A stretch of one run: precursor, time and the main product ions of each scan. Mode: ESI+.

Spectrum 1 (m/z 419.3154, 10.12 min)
275.060:999 127.053:570 293.153:372 401.233:154 85.092:119 402.236:102 149.039:86 374.199:71 356.077:62 373.386:61 375.031:60 377.049:43 361.205:39 265.263:37 301.250:28 167.057:28 377.680:28 359.278:28 345.249:28 362.711:26 410.946:26 331.376:24 338.219:20

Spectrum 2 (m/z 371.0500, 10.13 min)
195.036:999 311.222:159 116.968:150 329.007:104 310.997:97 268.949:76 209.190:47 312.224:44 353.044:36 191.179:31 192.897:25 159.015:21 295.002:21

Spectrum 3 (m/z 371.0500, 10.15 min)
259.099:999 311.220:633 328.951:587 355.023:569 241.170:275 146.963:272 352.957:254 129.006:241 312.307:137 315.185:134 85.047:108 194.988:107 268.255:101 354.141:74 209.149:73 191.207:65 283.095:58 308.212:56 268.989:51 313.270:49 326.179:48 329.783:47 294.925:47 255.193:45 110.948:39 335.243:33 325.308:28 307.310:28 282.104:26 327.189:26 210.130:24 260.190:21 149.094:21

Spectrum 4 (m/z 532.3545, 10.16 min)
375.172:999 431.234:770 487.297:268 319.109:46 532.355:45

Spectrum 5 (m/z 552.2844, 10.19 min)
451.164:999 395.102:243 387.193:183 433.154:131 331.131:58 377.092:25

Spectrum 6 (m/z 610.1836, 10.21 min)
355.070:999 285.010:308 221.084:269 299.062:202 149.045:164 281.051:151 400.984:116 239.095:110 415.037:94 418.995:69 344.976:52 266.999:49 425.327:49 167.055:26

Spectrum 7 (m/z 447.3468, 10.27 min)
289.072:999 431.183:799 141.098:759 307.143:362 273.246:214 429.257:212 430.189:123 148.966:89 384.227:83 311.321:74 402.437:72 353.272:54 391.161:52 289.951:47 328.886:36 275.251:34 341.182:30 389.376:25 370.271:23 432.248:22 320.846:21 361.153:20 317.170:20

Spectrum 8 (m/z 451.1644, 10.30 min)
395.086:999 387.159:684 433.189:618 331.205:47 434.146:38 396.087:25 406.265:25 388.092:21

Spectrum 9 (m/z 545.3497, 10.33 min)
527.471:999 500.204:686 489.247:629 487.315:490 481.527:385 482.512:358 404.314:307 447.424:299 522.494:171 485.369:166 464.368:161 469.465:142 433.377:141 513.496:121 254.226:119 359.289:97 468.295:96 283.232:93 425.289:92 528.294:91 358.186:90 500.871:87 373.279:86 530.420:85 374.246:83 486.010:79 509.905:76 269.269:71 205.241:68 294.322:65 526.656:65 347.192:62 419.355:61 248.176:55 457.305:55 507.929:54

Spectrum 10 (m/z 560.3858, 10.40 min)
515.408:999 543.379:497 542.396:434 497.362:281 500.327:175 461.321:166 479.146:149 439.506:118 367.228:100 211.150:96 516.115:94 184.032:94 269.244:92 524.465:83 532.307:82 379.271:81 462.456:77 403.241:72 501.468:72 496.226:70 347.357:69 481.516:69 387.374:68 443.252:68 448.349:66 417.292:65 180.999:60 525.299:58 165.036:58 538.163:57 337.158:56 283.211:56 321.384:54 231.168:53 441.266:52 551.889:51

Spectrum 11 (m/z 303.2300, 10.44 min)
285.238:999 267.210:339 257.147:147 201.208:76 286.164:67 219.104:63 261.944:59 243.176:57 215.250:51 233.263:39 187.093:37 167.188:35 229.130:33 258.129:31 189.128:31 199.215:29 221.073:29 259.098:27 169.205:26 244.090:26 123.155:26 245.007:25 197.097:25 147.037:23 247.141:23 203.126:23 205.149:23 211.243:23 183.111:22 161.156:22 261.281:21 241.153:20

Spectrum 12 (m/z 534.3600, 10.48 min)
489.297:999 433.238:166 488.372:162 432.271:79 461.263:21

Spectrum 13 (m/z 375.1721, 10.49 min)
319.110:999 263.047:604 375.172:426

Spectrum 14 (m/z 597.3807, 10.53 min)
579.400:999 541.199:817 580.273:617 552.590:517 561.556:332 534.240:244 553.567:220 539.373:214 586.013:181 542.037:157 559.348:154 499.363:151 538.719:129 355.171:128 482.366:127 492.376:122 589.519:115 428.364:114 375.267:107 549.963:106 537.943:106 346.365:103 417.063:99 477.432:98 452.168:97 500.438:90 516.677:85 521.473:82 439.101:79 288.269:70 357.347:69 581.170:69 497.026:69 381.290:68 229.175:67 205.005:65

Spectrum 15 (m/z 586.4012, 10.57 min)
487.357:999 523.517:357 541.643:298 568.266:243 569.449:237 431.304:227 545.197:164 505.536:129 541.031:110 526.340:93 512.356:89 303.152:88 497.378:86 387.424:84 480.249:82 467.402:77 491.227:74 357.183:60 463.334:57 307.172:55 527.236:54 488.277:53 550.718:52 494.447:52 449.345:44 556.340:40 421.517:40 396.255:39 445.319:38 477.547:38 175.060:36 420.421:35 502.118:35 577.453:35 247.156:35 428.254:34

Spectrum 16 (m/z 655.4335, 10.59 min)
545.359:999 597.429:368 610.407:128 461.324:110 637.244:92 596.456:78 470.316:69 599.291:57 574.602:57 546.200:39 371.312:38 537.108:33 243.221:29 549.199:29 627.154:28 517.329:28 331.346:28 617.574:27 255.130:24 236.993:23 568.650:23 325.178:23 335.227:22 411.486:22 366.858:22

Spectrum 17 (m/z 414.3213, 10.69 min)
211.123:999 355.205:650 193.219:471 144.956:424 369.232:385 351.335:271 217.159:210 397.184:177 137.059:125 111.118:121 337.169:116 235.192:116 123.136:99 396.172:99 270.232:97 109.093:88 271.236:85 253.234:70 97.040:64 151.113:62 85.043:61 255.141:60 309.271:60 333.389:54 356.315:51 379.202:50 212.033:49 352.132:38 372.687:36 207.136:34 265.939:33 335.257:31 175.126:28 256.121:28 135.179:28 157.065:23

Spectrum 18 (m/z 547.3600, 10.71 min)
405.315:999 203.142:525 502.283:413 218.167:295 375.155:137 202.844:123 387.193:121 446.689:117 395.909:110 149.892:107 334.126:103 395.171:102 372.888:101 422.234:99

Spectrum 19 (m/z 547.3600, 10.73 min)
502.304:999 488.371:114 515.257:102 487.303:98 529.585:93 501.350:93 362.228:80 528.918:79 405.237:76 446.273:43 530.496:35 491.247:33 538.742:30 489.310:24

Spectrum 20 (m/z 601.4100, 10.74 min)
115.123:999 375.157:121 126.073:79 155.188:78 318.288:65 176.166:63 214.901:61 571.281:61 138.006:59 362.854:58

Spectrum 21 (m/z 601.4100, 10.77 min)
583.455:999 545.219:780 584.488:587 556.525:543 543.491:400 487.359:369 541.658:331 502.360:302 509.305:298 538.479:295 387.330:266 480.386:222 520.432:215 586.277:188 546.278:176 542.798:164 544.272:157 565.521:150 560.353:147 510.218:143 503.521:132 215.219:126 303.199:124 328.674:119 319.343:113 501.277:105 526.344:96 365.280:95 497.446:95 592.463:92 504.999:89 277.224:89 349.351:88 432.346:88 443.469:88 456.208:86

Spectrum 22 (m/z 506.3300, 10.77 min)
461.221:999 433.241:466 377.179:300 489.303:294 376.175:196 432.238:152 353.188:71 375.169:50

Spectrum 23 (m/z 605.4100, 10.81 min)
547.371:999 546.378:178 548.049:35 265.242:27 545.276:23

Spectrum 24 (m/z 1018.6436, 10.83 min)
532.324:999 531.295:780 600.138:467 956.541:462 917.383:323 790.979:314 650.534:296 897.395:289 907.556:284 931.603:270 861.208:239 771.039:236 653.123:228 937.486:221 715.993:208 973.647:203 462.283:177 444.211:174 895.692:164 817.559:160 896.570:156 507.503:134 814.577:130 965.798:124 518.249:112 982.506:94 898.192:83 547.480:60

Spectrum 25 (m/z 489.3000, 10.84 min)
377.178:999 321.115:641 320.113:618 376.175:615 319.110:209 264.049:152 265.053:104 263.047:72 375.173:70 353.246:34 409.313:29 467.956:28 471.272:27 302.301:20 267.869:20

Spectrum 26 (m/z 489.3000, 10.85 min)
433.229:999 432.240:305 377.130:108 376.169:66 431.308:33

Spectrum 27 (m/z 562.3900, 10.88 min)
517.216:999 544.329:307 487.418:275 499.327:207 545.245:148 506.373:141 505.734:127 518.279:116 488.281:102 489.307:87 553.375:76 471.278:75 369.112:66 309.304:54 432.314:54 189.224:54 431.235:53 470.178:49 464.196:49 520.428:45 474.424:44 495.737:43 534.199:41 485.383:41 367.290:39 317.122:37 383.327:36 297.308:35 306.169:34 481.371:34 461.245:34 483.225:33 343.133:33 463.326:32 319.109:32 232.007:31

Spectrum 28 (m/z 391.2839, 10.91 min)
279.098:999 148.999:956 113.074:385 167.006:199 261.144:189 373.305:50 280.023:37 335.173:21

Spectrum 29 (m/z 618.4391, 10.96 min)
560.377:999 600.392:657 132.020:485 555.252:257 601.470:255 573.390:210 545.476:206 537.385:159 562.709:127 488.309:117 558.535:111 546.366:102 559.388:99 561.253:95 487.223:83 151.084:79 583.586:74 375.372:71 137.075:70 427.223:67 544.412:65 520.229:63 521.495:61 530.323:58 574.353:57 477.344:56 426.171:53 413.193:50 329.221:50 565.255:48 519.403:48 463.213:48 243.227:47 430.392:46 587.950:45 507.465:44

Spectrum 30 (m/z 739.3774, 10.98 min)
722.410:999 721.212:996 545.372:727 681.403:582 703.408:536 694.043:460 554.581:452 627.347:329 683.185:264 695.115:243 567.424:236 651.424:220 363.206:209 509.461:198 685.769:195 609.289:174 552.488:172 704.714:170 641.511:166 659.529:153 631.213:152 553.530:141 419.334:138 620.260:136 682.237:135 443.095:131 613.306:131 718.579:126 459.251:124 378.297:118 547.005:118 169.131:117 383.125:115 634.452:114 601.114:114 221.083:112

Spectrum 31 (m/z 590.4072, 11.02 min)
545.276:999 572.190:351 485.331:291 546.318:284 573.405:283 533.298:282 527.246:274 549.260:237 490.164:229 529.329:209 530.296:205 517.452:196 535.221:192 398.438:185 554.170:174 547.370:173 491.319:156 582.053:148 509.300:145 531.356:136 474.488:119 516.440:119 548.405:118 427.214:108 343.297:97 503.341:88 434.239:86 169.005:82 515.277:79 559.467:78 506.265:78 383.448:73 512.332:70 205.200:69 355.348:68 511.561:67

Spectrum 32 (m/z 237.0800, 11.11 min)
195.036:999 116.968:909 134.979:121 237.083:64 152.989:33

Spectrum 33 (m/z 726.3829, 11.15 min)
690.132:999 724.517:659 541.586:648 708.644:632 392.345:542 627.500:511 685.355:499 681.324:469 628.821:456 443.096:452 532.374:425 663.294:424 654.394:357 598.372:352 655.240:330 638.373:293 645.712:275 526.449:253 497.348:249 622.550:247 509.364:246 709.445:235 635.433:228 449.318:220 588.516:216 531.340:214 669.909:211 390.463:206 240.285:196 367.412:192 364.359:185 668.440:181 666.090:181 586.277:170 535.364:169 246.084:167

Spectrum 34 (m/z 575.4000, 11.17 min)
488.357:999 557.439:842 502.311:505 530.431:411 487.429:371 539.453:297 533.451:279 518.881:230 529.682:214 501.409:191 357.197:187 512.225:175 432.250:169 476.288:165 135.127:162 558.399:159 247.115:147 483.535:135 390.393:109 339.262:108 546.361:104 494.475:99 465.259:93 337.174:92 470.397:92 335.174:91 433.268:91 516.164:89 421.211:89 485.437:88 450.461:85 319.271:84 316.341:80 486.662:76 305.115:76 384.298:74

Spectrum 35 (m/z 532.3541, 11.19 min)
375.172:999 431.235:773 487.297:260 532.354:56 319.109:36

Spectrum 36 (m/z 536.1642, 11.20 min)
299.062:999 281.051:788 149.045:550 415.036:375 344.976:208 359.028:136 167.055:121 223.063:103 435.247:102 341.017:93 379.182:83 221.085:82 378.180:75 377.181:61 434.241:61 326.967:56 491.309:42 225.043:40 239.095:39 147.065:31 376.153:26 130.074:23 263.820:21 375.163:21 272.915:20

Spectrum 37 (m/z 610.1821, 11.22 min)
355.070:999 285.009:305 221.084:273 149.045:184 299.062:184 281.051:160 239.095:128 400.984:103 415.036:78 344.975:61 418.995:52 266.998:47 425.326:37 481.176:37 167.056:34 225.042:25

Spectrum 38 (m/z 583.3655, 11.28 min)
482.265:999 481.251:280 527.204:241 565.325:123 538.218:100 525.364:65 510.300:47 527.852:41 483.098:35 520.177:31 526.469:30 523.254:28 541.389:27 577.066:25 566.252:25 372.194:21

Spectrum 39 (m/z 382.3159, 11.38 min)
103.011:999 175.067:459 337.235:445 364.281:228 365.275:102 325.090:82 319.159:66 326.225:60 346.187:58 322.056:31 232.180:27 333.895:27 269.101:23 307.110:23

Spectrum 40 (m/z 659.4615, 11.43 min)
641.512:999 614.576:840 479.207:666 599.219:651 561.491:630 642.502:515 601.326:452 480.552:414 545.240:349 600.224:345 460.274:268 613.686:261 596.530:258 583.637:241 535.339:229 351.189:222 173.197:205 415.388:194 465.368:190 580.682:180 516.610:176 335.313:172 624.327:168 377.417:168 408.351:165 657.308:165 602.341:160 597.538:157 332.069:155 452.349:151 594.285:148 627.393:147 560.521:142 579.425:141 427.275:137 585.691:136

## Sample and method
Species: Mus musculus
Mass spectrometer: LTQ Orbitrap Velos
Study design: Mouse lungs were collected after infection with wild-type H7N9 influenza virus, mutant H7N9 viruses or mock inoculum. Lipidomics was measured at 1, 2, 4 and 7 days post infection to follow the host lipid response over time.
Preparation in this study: MPLEx chloroform/methanol extraction of homogenized lung; lipid (organic) phase analyzed by LC-MS/MS on LTQ Orbitrap Velos, positive mode.
Sample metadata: method: lipidomics LC-MS/MS positive mode, LTQ Orbitrap Velos; time: 7 days; material: lung
Data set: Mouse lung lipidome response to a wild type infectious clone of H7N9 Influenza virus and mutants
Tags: omics, lipidomics, H7N9
